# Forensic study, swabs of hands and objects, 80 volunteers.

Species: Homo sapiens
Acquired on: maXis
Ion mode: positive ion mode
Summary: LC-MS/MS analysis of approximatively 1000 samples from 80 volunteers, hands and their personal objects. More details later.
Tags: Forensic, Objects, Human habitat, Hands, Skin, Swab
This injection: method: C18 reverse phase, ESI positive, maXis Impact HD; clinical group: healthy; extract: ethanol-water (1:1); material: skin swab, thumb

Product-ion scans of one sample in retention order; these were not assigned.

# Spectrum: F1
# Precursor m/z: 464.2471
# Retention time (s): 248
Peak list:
1) 89.0630, 16
2) 110.0372, 17
3) 121.0268, 38
4) 133.0842, 27
5) 133.1048, 16
6) 139.0489, 18
7) 165.0542, 100
8) 166.0562, 17
9) 172.1273, 17
10) 194.0779, 18
11) 228.1560, 16
12) 279.1495, 16
13) 297.1302, 28
14) 327.1959, 17
15) 447.2221, 66
16) 448.2322, 32
17) 449.2684, 19
18) 464.2473, 37
//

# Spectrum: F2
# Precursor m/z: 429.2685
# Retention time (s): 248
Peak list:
1) 86.0898, 38
2) 102.0550, 37
3) 103.0756, 51
4) 121.1027, 45
5) 133.0858, 37
6) 147.0993, 49
7) 190.0611, 38
8) 208.1086, 35
9) 223.7693, 38
10) 295.2307, 36
11) 297.2254, 36
12) 311.2212, 46
13) 351.0345, 42
14) 371.0748, 34
15) 413.2046, 57
16) 427.1974, 46
17) 427.2618, 100
18) 429.2633, 98
//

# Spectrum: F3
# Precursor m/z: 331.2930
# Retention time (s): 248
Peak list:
1) 125.1158, 41
2) 149.0581, 53
3) 150.0656, 49
4) 167.1125, 37
5) 184.0555, 43
6) 195.1455, 38
7) 209.1135, 41
8) 212.1985, 90
9) 223.1364, 38
10) 229.1148, 49
11) 232.1579, 40
12) 245.0629, 42
13) 245.1438, 40
14) 251.1699, 60
15) 263.1187, 41
16) 302.1464, 42
17) 312.2586, 38
18) 331.2926, 100
//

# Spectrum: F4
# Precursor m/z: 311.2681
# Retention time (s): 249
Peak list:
1) 100.1131, 45
2) 125.0980, 8
3) 137.0943, 13
4) 158.0643, 10
5) 162.1036, 10
6) 163.1114, 9
7) 171.1298, 8
8) 194.1498, 11
9) 212.1977, 18
10) 249.0623, 8
11) 253.1878, 9
12) 265.1152, 9
13) 275.1564, 9
14) 291.2750, 9
15) 293.2557, 26
16) 293.3278, 10
17) 294.1795, 9
18) 311.2693, 100
//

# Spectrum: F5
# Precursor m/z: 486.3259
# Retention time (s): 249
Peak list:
1) 80.0556, 62
2) 103.0745, 87
3) 108.0734, 65
4) 133.0880, 67
5) 154.9384, 62
6) 155.1141, 73
7) 157.0861, 71
8) 211.1276, 69
9) 215.0975, 65
10) 229.1362, 74
11) 276.0163, 67
12) 307.1914, 99
13) 317.1838, 64
14) 339.1403, 75
15) 342.1305, 69
16) 379.2219, 90
17) 385.2498, 69
18) 486.3211, 100
//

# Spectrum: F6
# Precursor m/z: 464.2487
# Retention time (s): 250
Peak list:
1) 89.0605, 86
2) 103.0555, 92
3) 140.0451, 84
4) 140.0686, 81
5) 143.0795, 76
6) 145.0958, 78
7) 156.0737, 76
8) 220.1089, 83
9) 229.1118, 84
10) 262.1232, 77
11) 264.1450, 75
12) 281.1891, 81
13) 307.1601, 85
14) 329.1152, 77
15) 394.1933, 77
16) 433.3780, 84
17) 449.2625, 100
18) 461.2638, 97
//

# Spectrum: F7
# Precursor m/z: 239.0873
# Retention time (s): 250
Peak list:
1) 105.0313, 40
2) 119.0801, 10
3) 127.9377, 9
4) 129.0124, 11
5) 143.1033, 10
6) 163.0746, 100
7) 163.0983, 9
8) 163.1081, 10
9) 172.0881, 11
10) 189.0129, 11
11) 208.0827, 9
12) 216.0928, 12
13) 218.1021, 10
14) 221.1572, 12
15) 223.1720, 10
16) 225.0796, 11
17) 236.1152, 9
18) 239.0906, 30
//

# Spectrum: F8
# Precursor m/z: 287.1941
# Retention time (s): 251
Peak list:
1) 93.0685, 23
2) 100.1044, 23
3) 116.0925, 28
4) 119.1051, 25
5) 120.1116, 30
6) 133.0995, 28
7) 142.1557, 39
8) 143.1206, 36
9) 184.1714, 28
10) 187.1046, 28
11) 189.0976, 25
12) 201.0826, 30
13) 201.1080, 34
14) 223.0828, 33
15) 268.1493, 46
16) 277.1473, 27
17) 284.1804, 29
18) 287.1935, 100
//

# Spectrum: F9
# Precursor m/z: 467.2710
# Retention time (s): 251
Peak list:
1) 84.0837, 25
2) 121.0373, 38
3) 139.0480, 26
4) 159.1382, 24
5) 161.9972, 26
6) 207.0716, 24
7) 239.0904, 26
8) 241.1574, 23
9) 251.1223, 49
10) 293.2002, 29
11) 307.1635, 23
12) 326.7033, 24
13) 335.0561, 23
14) 381.1933, 23
15) 431.3401, 29
16) 449.2687, 65
17) 465.2832, 31
18) 467.2671, 100
//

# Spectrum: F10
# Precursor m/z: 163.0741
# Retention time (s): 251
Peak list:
1) 77.0413, 14
2) 79.8707, 18
3) 84.9591, 31
4) 93.0398, 17
5) 105.0351, 44
6) 115.9555, 12
7) 115.9983, 9
8) 131.0525, 13
9) 132.0512, 7
10) 137.0500, 3
11) 139.9886, 19
12) 140.0332, 16
13) 163.0764, 100
//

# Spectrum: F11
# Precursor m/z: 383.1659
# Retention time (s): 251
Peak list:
1) 81.8692, 48
2) 98.0958, 51
3) 139.0681, 52
4) 175.0760, 56
5) 185.1249, 50
6) 209.1220, 55
7) 217.1168, 49
8) 221.1275, 61
9) 233.0795, 76
10) 235.0868, 60
11) 345.2539, 53
12) 349.2073, 65
13) 354.0502, 49
14) 363.2488, 50
15) 364.7452, 72
16) 373.1339, 52
17) 381.2023, 100
18) 381.2336, 86
//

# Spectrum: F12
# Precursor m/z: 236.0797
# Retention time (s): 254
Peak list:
1) 109.1070, 4
2) 111.0759, 7
3) 127.0734, 7
4) 145.0149, 8
5) 155.0685, 14
6) 156.0686, 4
7) 160.0775, 4
8) 163.0263, 4
9) 172.0553, 6
10) 178.0505, 5
11) 181.0615, 14
12) 189.0702, 5
13) 192.0696, 4
14) 192.0916, 5
15) 193.0875, 5
16) 214.0824, 8
17) 223.0738, 6
18) 236.0797, 100
//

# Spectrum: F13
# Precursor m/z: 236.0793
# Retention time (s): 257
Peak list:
1) 111.0488, 24
2) 113.8863, 20
3) 116.0262, 25
4) 155.0698, 31
5) 163.0763, 23
6) 182.0813, 25
7) 189.1141, 21
8) 189.1688, 24
9) 191.1013, 20
10) 193.0988, 22
11) 199.1481, 21
12) 214.0900, 21
13) 217.0759, 21
14) 223.0979, 24
15) 223.1394, 21
16) 227.0569, 20
17) 231.0991, 23
18) 236.0788, 100
//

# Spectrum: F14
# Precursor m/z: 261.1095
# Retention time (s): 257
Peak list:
1) 149.0325, 11
2) 151.0780, 11
3) 173.1407, 11
4) 177.0468, 11
5) 181.0554, 12
6) 187.1401, 14
7) 205.0799, 11
8) 211.1364, 12
9) 215.1297, 11
10) 222.1161, 14
11) 225.0767, 12
12) 226.0710, 12
13) 229.2443, 13
14) 231.1085, 12
15) 232.0944, 12
16) 243.1373, 11
17) 245.1501, 13
18) 261.1064, 100
//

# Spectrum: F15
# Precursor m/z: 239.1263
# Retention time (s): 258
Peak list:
1) 95.0854, 11
2) 96.9162, 8
3) 98.1057, 8
4) 99.0393, 10
5) 106.0346, 11
6) 113.1303, 10
7) 121.0077, 12
8) 125.1159, 9
9) 139.0729, 10
10) 159.0832, 9
11) 163.0748, 36
12) 186.0892, 9
13) 193.0877, 10
14) 195.1015, 9
15) 197.0469, 10
16) 203.1090, 10
17) 229.0998, 12
18) 239.1232, 100
//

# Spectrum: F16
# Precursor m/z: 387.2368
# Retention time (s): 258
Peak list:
1) 83.0861, 20
2) 93.0743, 39
3) 125.0967, 32
4) 143.1819, 21
5) 165.0656, 19
6) 171.0961, 22
7) 187.1129, 19
8) 189.1153, 23
9) 199.1340, 19
10) 236.0997, 22
11) 244.1893, 24
12) 270.1701, 30
13) 272.1036, 20
14) 284.2618, 19
15) 352.2775, 20
16) 353.2654, 22
17) 371.2150, 22
18) 387.2408, 100
//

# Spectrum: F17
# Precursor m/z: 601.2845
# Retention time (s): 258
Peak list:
1) 83.0516, 23
2) 102.0658, 23
3) 133.0879, 24
4) 144.0824, 26
5) 167.0997, 25
6) 209.0784, 23
7) 215.1297, 23
8) 227.1321, 24
9) 241.0835, 23
10) 349.8326, 24
11) 350.4278, 26
12) 353.2243, 38
13) 400.2155, 24
14) 404.2542, 25
15) 481.2539, 61
16) 571.4648, 26
17) 599.3038, 37
18) 601.2866, 100
//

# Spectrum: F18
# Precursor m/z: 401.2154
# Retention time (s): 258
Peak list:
1) 123.1205, 35
2) 127.0802, 29
3) 132.0627, 28
4) 159.1208, 50
5) 177.1315, 28
6) 185.1575, 28
7) 202.1045, 33
8) 227.1363, 31
9) 235.0840, 31
10) 250.0768, 28
11) 260.0996, 28
12) 281.0726, 33
13) 285.2078, 100
14) 301.1280, 29
15) 306.1124, 32
16) 345.2433, 31
17) 383.1809, 36
18) 399.2082, 32
//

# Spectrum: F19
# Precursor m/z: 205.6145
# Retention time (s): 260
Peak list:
1) 105.0712, 43
2) 121.0667, 28
3) 153.0734, 38
4) 154.1081, 36
5) 157.0662, 30
6) 160.0474, 29
7) 161.0020, 39
8) 171.0960, 37
9) 185.1007, 75
10) 186.0864, 33
11) 186.9498, 41
12) 193.1015, 40
13) 194.1086, 37
14) 195.1011, 43
15) 195.1400, 38
16) 203.1098, 100
17) 203.1487, 50
18) 204.1142, 40
//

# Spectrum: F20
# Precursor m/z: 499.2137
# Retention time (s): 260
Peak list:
1) 89.0587, 8
2) 95.0834, 8
3) 109.0262, 8
4) 119.0867, 7
5) 121.1018, 7
6) 166.0914, 8
7) 229.1240, 10
8) 246.1659, 7
9) 344.1671, 8
10) 392.0415, 7
11) 417.7424, 7
12) 428.7105, 8
13) 443.1988, 11
14) 454.2323, 11
15) 463.2329, 7
16) 478.2809, 8
17) 483.3197, 11
18) 499.2155, 100
//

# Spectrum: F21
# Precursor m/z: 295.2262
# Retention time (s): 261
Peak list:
1) 99.0432, 44
2) 99.0815, 85
3) 107.0811, 59
4) 109.1009, 42
5) 125.0559, 45
6) 125.0907, 48
7) 153.1251, 48
8) 171.1013, 46
9) 176.0274, 43
10) 195.1401, 44
11) 215.1064, 54
12) 225.1693, 54
13) 231.1173, 42
14) 249.2243, 43
15) 263.1027, 48
16) 277.2271, 100
17) 278.2220, 43
18) 287.1070, 44
//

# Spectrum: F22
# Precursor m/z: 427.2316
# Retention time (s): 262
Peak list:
1) 91.0658, 17
2) 114.1028, 15
3) 127.0780, 14
4) 133.9218, 13
5) 143.1041, 18
6) 156.0812, 13
7) 165.0886, 15
8) 197.1110, 13
9) 203.1118, 14
10) 239.1305, 13
11) 242.0721, 14
12) 251.1498, 15
13) 259.1674, 13
14) 296.7663, 13
15) 422.4482, 14
16) 425.2169, 24
17) 425.2534, 37
18) 427.2295, 100
//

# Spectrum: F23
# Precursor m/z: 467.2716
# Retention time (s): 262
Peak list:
1) 99.0254, 39
2) 153.0562, 31
3) 178.9750, 30
4) 188.0822, 32
5) 204.1358, 30
6) 207.1204, 30
7) 242.1216, 30
8) 255.0587, 34
9) 258.1156, 43
10) 278.1913, 47
11) 279.1827, 37
12) 280.1668, 30
13) 291.2174, 36
14) 301.2038, 33
15) 441.1597, 31
16) 449.2583, 46
17) 465.2555, 65
18) 467.2675, 100
//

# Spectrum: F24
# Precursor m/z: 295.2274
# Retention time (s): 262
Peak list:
1) 105.0740, 84
2) 108.0900, 81
3) 123.1211, 99
4) 125.0967, 89
5) 140.1368, 83
6) 148.0779, 84
7) 151.1097, 99
8) 167.1022, 86
9) 203.1401, 81
10) 212.0964, 100
11) 225.0528, 89
12) 233.1555, 89
13) 241.1143, 99
14) 253.1163, 83
15) 271.0847, 89
16) 276.1320, 87
17) 277.0875, 90
18) 295.2284, 94
//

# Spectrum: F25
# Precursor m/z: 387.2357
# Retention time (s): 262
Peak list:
1) 124.0464, 53
2) 125.0950, 67
3) 127.0735, 42
4) 141.0632, 49
5) 149.1344, 45
6) 167.0586, 46
7) 172.1403, 49
8) 195.1178, 46
9) 202.0734, 43
10) 205.1027, 42
11) 234.1369, 56
12) 239.1766, 55
13) 245.1511, 53
14) 248.1252, 62
15) 279.1230, 48
16) 285.1753, 45
17) 301.0900, 46
18) 385.2049, 100
//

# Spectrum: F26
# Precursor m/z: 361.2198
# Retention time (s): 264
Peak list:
1) 76.0429, 36
2) 115.0766, 100
3) 119.0864, 47
4) 125.0947, 48
5) 136.1205, 40
6) 163.0512, 38
7) 175.0814, 36
8) 197.0771, 52
9) 229.1387, 70
10) 233.1854, 41
11) 247.0924, 40
12) 247.1569, 65
13) 250.1108, 39
14) 253.1127, 37
15) 276.1314, 42
16) 301.1584, 63
17) 310.0825, 40
18) 343.2166, 38
//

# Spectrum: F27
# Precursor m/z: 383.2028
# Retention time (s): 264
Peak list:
1) 85.0690, 22
2) 102.0689, 26
3) 114.0898, 21
4) 123.1114, 23
5) 209.1677, 23
6) 223.1924, 21
7) 233.1804, 33
8) 249.1511, 23
9) 253.1411, 21
10) 278.1302, 21
11) 282.2365, 23
12) 289.1680, 21
13) 305.1683, 22
14) 319.8369, 26
15) 340.1399, 24
16) 366.6530, 22
17) 381.2312, 39
18) 383.2081, 100
//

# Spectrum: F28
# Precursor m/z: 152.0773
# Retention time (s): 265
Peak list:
1) 95.0502, 78
2) 97.9854, 57
3) 112.9841, 63
4) 115.9574, 72
5) 117.0431, 93
6) 118.0499, 85
7) 120.0580, 61
8) 129.0615, 68
9) 137.9659, 29
10) 138.0245, 49
11) 138.0733, 13
12) 145.0788, 100
13) 148.8211, 35
//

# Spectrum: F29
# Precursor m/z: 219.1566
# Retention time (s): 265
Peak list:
1) 108.0876, 24
2) 109.0632, 46
3) 111.0779, 62
4) 159.0853, 62
5) 166.0448, 82
6) 170.0571, 65
7) 173.0958, 51
8) 175.0892, 40
9) 183.1527, 94
10) 187.0281, 77
11) 187.1015, 66
12) 190.1100, 59
13) 195.0507, 71
14) 195.1062, 71
15) 199.0831, 72
16) 200.1306, 28
17) 203.0349, 100
18) 215.0125, 45
//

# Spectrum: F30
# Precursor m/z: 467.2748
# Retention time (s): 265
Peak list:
1) 105.9265, 21
2) 107.0917, 21
3) 137.0545, 21
4) 140.0659, 23
5) 180.1520, 19
6) 277.1663, 24
7) 293.2134, 30
8) 301.2238, 20
9) 307.0898, 21
10) 329.0929, 20
11) 414.5013, 21
12) 430.0851, 21
13) 449.2670, 54
14) 450.2709, 30
15) 465.1949, 24
16) 465.2354, 46
17) 465.2740, 45
18) 467.2735, 100
//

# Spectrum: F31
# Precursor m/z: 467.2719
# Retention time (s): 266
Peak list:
1) 121.0390, 25
2) 153.0264, 16
3) 161.1506, 17
4) 181.1460, 16
5) 209.1505, 16
6) 217.1986, 20
7) 245.1559, 19
8) 249.1373, 20
9) 289.1479, 17
10) 398.6534, 18
11) 425.2304, 16
12) 435.9968, 16
13) 449.2475, 22
14) 449.2640, 20
15) 450.2700, 29
16) 465.2022, 20
17) 465.2458, 23
18) 467.2699, 100
//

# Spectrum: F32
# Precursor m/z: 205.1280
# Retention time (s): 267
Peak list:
1) 91.8909, 32
2) 96.0841, 24
3) 111.1145, 30
4) 112.1195, 24
5) 113.9816, 27
6) 116.0003, 21
7) 118.1274, 28
8) 123.0784, 34
9) 138.1260, 57
10) 164.0911, 33
11) 165.1352, 100
12) 165.1726, 20
13) 177.0545, 32
14) 181.1059, 32
15) 183.1439, 50
16) 187.0990, 26
17) 201.1670, 31
18) 205.1270, 56
//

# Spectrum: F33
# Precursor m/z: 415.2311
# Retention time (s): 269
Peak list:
1) 117.0561, 51
2) 135.0351, 63
3) 157.0984, 52
4) 171.1036, 54
5) 173.0620, 53
6) 174.1017, 54
7) 189.1111, 80
8) 204.1100, 53
9) 207.1013, 60
10) 227.1300, 100
11) 229.1627, 56
12) 231.1078, 55
13) 238.1536, 53
14) 282.2565, 53
15) 291.1864, 53
16) 317.0772, 55
17) 379.2021, 55
18) 413.1954, 59
//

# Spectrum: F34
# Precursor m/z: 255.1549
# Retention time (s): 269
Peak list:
1) 95.0794, 86
2) 97.1020, 46
3) 117.1185, 45
4) 119.0800, 45
5) 124.0883, 45
6) 147.1092, 46
7) 162.1489, 51
8) 169.0995, 56
9) 173.1292, 44
10) 198.1195, 48
11) 219.1401, 100
12) 223.1183, 65
13) 226.1064, 50
14) 237.1567, 59
15) 237.1883, 55
16) 239.1644, 46
17) 245.0982, 58
18) 255.1582, 91
//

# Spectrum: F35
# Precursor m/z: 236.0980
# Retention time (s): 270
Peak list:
1) 98.0997, 14
2) 107.0507, 14
3) 107.0795, 14
4) 125.0952, 29
5) 125.1269, 14
6) 144.9952, 15
7) 149.0712, 13
8) 159.1206, 17
9) 204.0732, 13
10) 205.0626, 13
11) 209.0489, 16
12) 209.0817, 18
13) 217.0405, 13
14) 219.1366, 23
15) 223.0649, 13
16) 227.0580, 40
17) 228.0537, 14
18) 236.0966, 100
//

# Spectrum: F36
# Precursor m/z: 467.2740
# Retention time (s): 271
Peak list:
1) 99.0451, 24
2) 99.0807, 16
3) 121.0428, 22
4) 125.1047, 12
5) 139.0496, 19
6) 157.1200, 20
7) 159.0806, 12
8) 232.1396, 21
9) 255.1621, 19
10) 393.2189, 14
11) 410.2512, 13
12) 431.4391, 13
13) 449.2581, 34
14) 451.2751, 14
15) 452.3230, 14
16) 465.2442, 29
17) 465.2813, 15
18) 467.2764, 100
//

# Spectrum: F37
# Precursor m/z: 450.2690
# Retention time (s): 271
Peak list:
1) 97.0982, 40
2) 100.0865, 45
3) 132.1014, 39
4) 189.1041, 53
5) 227.1206, 53
6) 228.1275, 45
7) 233.1159, 43
8) 235.0899, 38
9) 245.1405, 53
10) 273.1012, 40
11) 299.1716, 41
12) 307.1550, 41
13) 332.1369, 41
14) 336.1814, 47
15) 345.1447, 38
16) 397.2208, 60
17) 415.2294, 100
18) 450.2744, 55
//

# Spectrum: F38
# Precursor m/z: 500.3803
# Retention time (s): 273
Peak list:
1) 89.0587, 36
2) 117.0890, 52
3) 125.0937, 18
4) 149.0981, 17
5) 174.0653, 18
6) 175.1305, 79
7) 233.1749, 42
8) 236.1612, 18
9) 287.1676, 22
10) 291.2180, 32
11) 300.1492, 19
12) 322.9418, 19
13) 363.6606, 19
14) 483.3492, 83
15) 484.3715, 19
16) 497.2551, 19
17) 497.8537, 19
18) 500.3749, 100
//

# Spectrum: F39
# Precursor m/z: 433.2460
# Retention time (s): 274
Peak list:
1) 120.0518, 50
2) 173.1277, 50
3) 189.1187, 62
4) 194.0807, 54
5) 227.1243, 100
6) 243.0475, 60
7) 246.1454, 63
8) 251.0743, 61
9) 279.1962, 54
10) 298.6838, 57
11) 348.1616, 51
12) 354.1665, 69
13) 380.2564, 55
14) 386.1089, 56
15) 397.2305, 54
16) 415.2332, 51
17) 415.2608, 53
18) 420.2571, 52
//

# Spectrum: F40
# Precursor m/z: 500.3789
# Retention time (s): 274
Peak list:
1) 99.0835, 11
2) 117.0894, 58
3) 121.0382, 12
4) 175.1317, 29
5) 176.1353, 11
6) 177.0625, 12
7) 184.0715, 12
8) 233.1719, 16
9) 235.1660, 11
10) 291.2093, 17
11) 301.1760, 12
12) 330.1509, 12
13) 379.2294, 12
14) 411.2664, 14
15) 437.1393, 12
16) 483.3482, 100
17) 484.3536, 36
18) 500.3800, 70
//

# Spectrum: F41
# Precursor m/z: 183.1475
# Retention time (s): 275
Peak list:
1) 81.0743, 36
2) 95.0891, 35
3) 106.0678, 32
4) 141.9545, 22
5) 143.1032, 12
6) 143.9988, 36
7) 155.0769, 24
8) 156.1359, 100
9) 157.1387, 38
10) 159.9666, 55
11) 160.9691, 29
12) 165.0859, 30
13) 178.0903, 32
//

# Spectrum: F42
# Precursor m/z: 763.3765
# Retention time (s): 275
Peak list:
1) 123.0410, 78
2) 189.0620, 96
3) 205.1452, 83
4) 219.0836, 77
5) 219.1101, 97
6) 258.1378, 89
7) 270.0479, 78
8) 273.1996, 91
9) 278.2367, 100
10) 281.1923, 81
11) 287.1403, 83
12) 340.1329, 94
13) 351.1152, 81
14) 396.2679, 83
15) 420.0814, 87
16) 504.2919, 78
17) 760.8717, 91
18) 761.3543, 83
//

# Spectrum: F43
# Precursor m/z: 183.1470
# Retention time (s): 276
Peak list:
1) 84.9558, 41
2) 96.0762, 37
3) 98.9756, 43
4) 140.9660, 43
5) 143.9698, 39
6) 143.9973, 41
7) 155.9292, 53
8) 156.1360, 100
9) 157.0184, 39
10) 157.1155, 45
11) 160.9863, 32
12) 162.0069, 36
13) 165.1621, 38
14) 166.0447, 44
15) 167.1077, 39
16) 171.0877, 48
17) 180.0184, 63
18) 183.1437, 82
//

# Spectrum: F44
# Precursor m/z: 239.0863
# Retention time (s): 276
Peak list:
1) 103.0673, 32
2) 109.0673, 30
3) 113.0580, 28
4) 125.0932, 26
5) 129.0595, 30
6) 135.1157, 26
7) 157.1679, 25
8) 163.1120, 32
9) 164.1876, 30
10) 178.1221, 94
11) 179.1264, 25
12) 197.1048, 28
13) 198.0940, 26
14) 217.0283, 25
15) 221.0826, 25
16) 223.1624, 27
17) 229.1182, 26
18) 239.0876, 100
//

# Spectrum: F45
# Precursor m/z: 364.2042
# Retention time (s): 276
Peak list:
1) 81.0741, 17
2) 168.1131, 13
3) 182.0860, 14
4) 188.1088, 16
5) 210.1893, 13
6) 213.1102, 16
7) 234.0997, 16
8) 258.0956, 13
9) 265.1791, 13
10) 276.9873, 12
11) 280.1526, 14
12) 299.9690, 13
13) 320.1804, 12
14) 333.0024, 13
15) 335.6813, 15
16) 345.1797, 13
17) 347.2224, 14
18) 364.2061, 100
//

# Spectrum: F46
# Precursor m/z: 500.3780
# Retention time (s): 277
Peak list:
1) 97.1000, 51
2) 114.1004, 44
3) 115.0771, 43
4) 117.0901, 44
5) 133.0923, 46
6) 168.1158, 54
7) 171.1450, 43
8) 175.1349, 65
9) 192.0527, 48
10) 198.0298, 54
11) 258.0799, 46
12) 407.2281, 48
13) 459.4357, 44
14) 483.3515, 100
15) 484.3411, 70
16) 497.2384, 46
17) 497.5595, 49
18) 500.3837, 83
//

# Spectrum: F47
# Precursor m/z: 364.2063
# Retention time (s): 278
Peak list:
1) 121.0992, 25
2) 123.0871, 25
3) 151.1044, 25
4) 159.1154, 26
5) 163.0715, 25
6) 167.0710, 27
7) 185.0840, 27
8) 205.1306, 24
9) 217.1456, 24
10) 280.1472, 27
11) 288.0332, 25
12) 289.0665, 29
13) 329.2010, 25
14) 343.1342, 25
15) 343.1600, 26
16) 347.1894, 36
17) 354.1804, 27
18) 364.2045, 100
//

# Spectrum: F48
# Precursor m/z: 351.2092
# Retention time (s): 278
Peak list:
1) 96.0821, 27
2) 107.0979, 34
3) 119.0842, 26
4) 122.1076, 29
5) 161.0520, 33
6) 164.1063, 34
7) 202.1012, 29
8) 211.0723, 28
9) 239.0632, 30
10) 244.0985, 30
11) 255.1407, 37
12) 278.1036, 27
13) 283.1219, 30
14) 300.9133, 28
15) 305.1420, 36
16) 306.2354, 27
17) 349.1887, 37
18) 351.2121, 100
//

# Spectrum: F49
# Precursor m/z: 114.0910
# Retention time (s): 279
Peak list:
1) 113.0264, 4
2) 113.8670, 4
3) 113.9625, 9
4) 114.0601, 9
5) 114.0911, 100
//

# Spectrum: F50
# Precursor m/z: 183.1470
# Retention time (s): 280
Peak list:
1) 81.0725, 23
2) 95.0890, 21
3) 97.9688, 19
4) 112.0501, 24
5) 112.1153, 19
6) 113.9582, 18
7) 115.9781, 21
8) 126.9590, 19
9) 154.0733, 19
10) 154.1128, 23
11) 156.1373, 100
12) 157.1393, 44
13) 159.9651, 19
14) 165.0920, 24
15) 177.9766, 22
16) 180.0144, 22
17) 181.0791, 24
18) 183.1493, 39
//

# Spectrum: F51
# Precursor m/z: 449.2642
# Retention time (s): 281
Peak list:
1) 125.0963, 60
2) 153.0871, 62
3) 203.1271, 47
4) 227.1309, 70
5) 241.1410, 79
6) 245.1299, 91
7) 259.1505, 95
8) 259.1830, 41
9) 274.1695, 44
10) 355.1091, 46
11) 355.2589, 70
12) 411.2245, 51
13) 412.1724, 42
14) 429.2459, 77
15) 430.2544, 59
16) 431.2433, 51
17) 447.2402, 48
18) 449.2608, 100
//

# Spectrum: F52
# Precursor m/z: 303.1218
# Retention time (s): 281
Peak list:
1) 112.0774, 10
2) 137.0592, 18
3) 148.9376, 12
4) 148.9879, 100
5) 149.9934, 15
6) 150.9922, 10
7) 161.0976, 9
8) 166.9944, 13
9) 167.0146, 10
10) 167.1123, 9
11) 179.1396, 10
12) 185.1490, 9
13) 221.1864, 13
14) 239.1455, 11
15) 241.2220, 9
16) 246.2090, 10
17) 248.0935, 12
18) 303.1193, 42
//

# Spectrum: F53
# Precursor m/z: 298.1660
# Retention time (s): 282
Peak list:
1) 81.0680, 44
2) 93.0742, 47
3) 95.0464, 45
4) 95.0891, 54
5) 97.0628, 46
6) 134.0689, 48
7) 137.1034, 46
8) 144.0294, 50
9) 155.1337, 69
10) 167.0609, 47
11) 168.1366, 44
12) 169.0994, 44
13) 173.1512, 100
14) 174.1751, 50
15) 181.1192, 45
16) 191.1626, 46
17) 256.1978, 66
18) 296.1531, 46
//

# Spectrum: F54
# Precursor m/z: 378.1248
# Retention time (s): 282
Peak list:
1) 99.0569, 17
2) 133.0626, 23
3) 145.0669, 17
4) 147.0779, 17
5) 159.1230, 17
6) 164.0759, 17
7) 167.0836, 16
8) 200.1364, 19
9) 207.1000, 17
10) 223.0677, 17
11) 229.0061, 18
12) 239.1793, 17
13) 265.1362, 61
14) 325.1992, 18
15) 337.0914, 88
16) 346.0955, 26
17) 355.1108, 100
18) 360.2333, 17
//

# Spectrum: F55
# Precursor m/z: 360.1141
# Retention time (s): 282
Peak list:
1) 99.1063, 29
2) 100.1281, 25
3) 123.0783, 26
4) 128.8949, 23
5) 148.9882, 24
6) 155.1461, 24
7) 195.1758, 30
8) 211.1462, 25
9) 216.0458, 28
10) 229.1142, 47
11) 247.1220, 100
12) 261.8107, 25
13) 265.1331, 64
14) 282.1630, 29
15) 319.0835, 35
16) 337.0986, 57
17) 338.0991, 24
18) 355.1092, 83
//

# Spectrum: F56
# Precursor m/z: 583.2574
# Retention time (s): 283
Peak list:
1) 117.0884, 12
2) 143.0628, 13
3) 148.9861, 76
4) 149.9949, 19
5) 174.1201, 13
6) 197.1163, 13
7) 276.9633, 21
8) 302.1115, 13
9) 303.1232, 100
10) 304.1234, 28
11) 305.1236, 21
12) 315.1687, 14
13) 380.7638, 15
14) 445.3108, 14
15) 493.2462, 13
16) 524.3434, 18
17) 563.3715, 21
18) 565.3124, 23
//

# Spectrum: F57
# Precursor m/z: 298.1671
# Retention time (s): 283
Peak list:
1) 111.0435, 81
2) 114.0878, 52
3) 114.1027, 73
4) 124.0772, 49
5) 130.0573, 51
6) 142.0943, 64
7) 155.1362, 49
8) 162.1338, 51
9) 165.0925, 50
10) 173.1509, 100
11) 191.1560, 53
12) 197.0856, 50
13) 207.1688, 49
14) 225.1569, 52
15) 245.1062, 50
16) 251.2283, 50
17) 256.1943, 55
18) 284.2104, 54
//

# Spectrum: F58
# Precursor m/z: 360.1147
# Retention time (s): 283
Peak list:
1) 148.9870, 47
2) 160.0950, 28
3) 163.0773, 24
4) 211.0977, 38
5) 226.2068, 25
6) 229.1078, 83
7) 247.1176, 85
8) 248.1173, 33
9) 265.1342, 47
10) 271.1236, 25
11) 282.1564, 26
12) 303.1291, 32
13) 327.2531, 25
14) 337.0975, 70
15) 342.2773, 24
16) 346.0943, 24
17) 355.1080, 100
18) 360.1104, 25
//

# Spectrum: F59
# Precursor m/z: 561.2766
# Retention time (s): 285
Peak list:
1) 101.0573, 22
2) 155.1403, 100
3) 156.1429, 28
4) 175.0988, 20
5) 191.1094, 17
6) 210.1611, 18
7) 227.1295, 24
8) 263.1378, 17
9) 281.1491, 28
10) 319.0780, 17
11) 319.1517, 25
12) 413.2079, 18
13) 489.2565, 29
14) 509.0934, 21
15) 527.2109, 19
16) 541.2936, 22
17) 559.3439, 20
18) 559.3632, 20
//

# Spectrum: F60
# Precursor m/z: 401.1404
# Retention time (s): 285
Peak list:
1) 141.9144, 18
2) 171.1012, 22
3) 211.1001, 33
4) 212.1000, 34
5) 219.0867, 17
6) 227.1373, 17
7) 229.1107, 100
8) 247.1173, 31
9) 259.1193, 17
10) 265.1308, 19
11) 270.2454, 33
12) 319.0821, 21
13) 337.0950, 83
14) 339.0869, 22
15) 355.1115, 99
16) 355.1532, 24
17) 356.1102, 24
18) 357.0921, 19
//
